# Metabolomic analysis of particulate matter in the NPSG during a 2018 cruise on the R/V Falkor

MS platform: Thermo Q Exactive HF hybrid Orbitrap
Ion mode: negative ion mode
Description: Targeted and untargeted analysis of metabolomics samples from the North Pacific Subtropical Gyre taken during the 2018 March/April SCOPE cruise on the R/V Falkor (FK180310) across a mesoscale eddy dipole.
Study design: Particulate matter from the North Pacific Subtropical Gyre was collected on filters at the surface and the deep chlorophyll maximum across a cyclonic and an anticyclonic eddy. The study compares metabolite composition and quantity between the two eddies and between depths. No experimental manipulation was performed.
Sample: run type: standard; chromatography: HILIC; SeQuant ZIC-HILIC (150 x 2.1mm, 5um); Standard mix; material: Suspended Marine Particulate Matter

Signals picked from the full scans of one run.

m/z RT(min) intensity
199.170 20.32 2.4e5
166.054 20.32 8.9e4
157.051 20.33 7.2e5
189.078 20.33 5.9e5
61.001 20.33 5.4e5
160.051 20.33 4.2e5
165.019 20.33 3.8e5
216.089 20.33 3.6e5
122.967 20.33 3.0e5
89.013 20.33 2.5e5
72.992 20.33 1.9e5
108.039 20.33 1.7e5
176.046 20.33 1.5e5
174.067 20.33 1.4e5
162.959 20.33 1.4e5
146.054 20.33 1.4e5
165.041 20.33 1.3e5
174.078 20.33 1.3e5
60.870 20.35 5.5e5
125.035 20.35 5.0e5
61.027 20.35 3.0e5
98.035 20.35 1.7e5
117.019 20.35 1.2e5
60.967 20.36 6.6e5
100.039 20.36 1.9e5
60.016 20.36 1.8e5
61.009 20.36 1.7e5
76.969 20.38 1.2e5
94.992 20.38 1.2e5
227.269 20.39 2.0e5
142.962 20.39 2.0e5
101.034 20.41 1.0e5
258.422 20.41 9.0e4
117.003 20.42 1.2e5
339.905 20.44 1.0e5
61.002 20.45 2.9e5
135.970 20.45 9.5e4
60.974 20.47 1.8e5
230.967 20.47 1.1e5
61.027 20.49 2.4e5
138.019 20.50 1.2e5
101.023 20.50 1.1e5
130.040 20.52 6.6e5
184.062 20.52 1.8e5
156.000 20.52 1.6e5
84.008 20.52 1.3e5
94.992 20.52 1.2e5
89.013 20.53 1.9e5
60.976 20.53 1.3e5
168.041 20.55 7.8e4
143.070 20.56 1.0e5
129.091 20.58 1.6e5
211.945 20.58 1.4e5
277.918 20.58 1.2e5
115.029 20.58 1.1e5
199.062 20.58 1.0e5
230.105 20.61 9.7e4
120.019 20.62 2.4e5
158.072 20.62 1.1e5
85.028 20.62 1.1e5
244.084 20.62 9.3e4
61.003 20.64 3.1e5
221.445 20.64 8.6e4
98.024 20.65 6.9e5
82.040 20.65 6.1e5
125.035 20.65 5.9e5
111.055 20.65 5.6e5
60.870 20.65 5.4e5
149.046 20.65 5.3e5
90.009 20.65 5.2e5
160.051 20.65 5.0e5
161.046 20.65 4.8e5
177.078 20.65 4.8e5
202.073 20.65 4.4e5
152.046 20.65 4.3e5
116.024 20.65 4.3e5
228.089 20.65 3.4e5
94.004 20.65 3.4e5
67.029 20.65 3.4e5
191.057 20.65 3.4e5
178.062 20.65 3.2e5
164.082 20.65 2.8e5
205.073 20.65 2.8e5
193.073 20.65 2.5e5
151.050 20.65 2.1e5
161.082 20.65 2.1e5
191.093 20.65 2.1e5
200.094 20.65 2.1e5
76.003 20.65 2.0e5
176.046 20.65 1.9e5
185.082 20.65 1.8e5
119.060 20.65 1.8e5
112.039 20.65 1.8e5
108.039 20.65 1.8e5
183.067 20.65 1.7e5
135.030 20.65 1.7e5
188.057 20.65 1.7e5
155.045 20.65 1.7e5
142.040 20.65 1.6e5
147.030 20.65 1.5e5
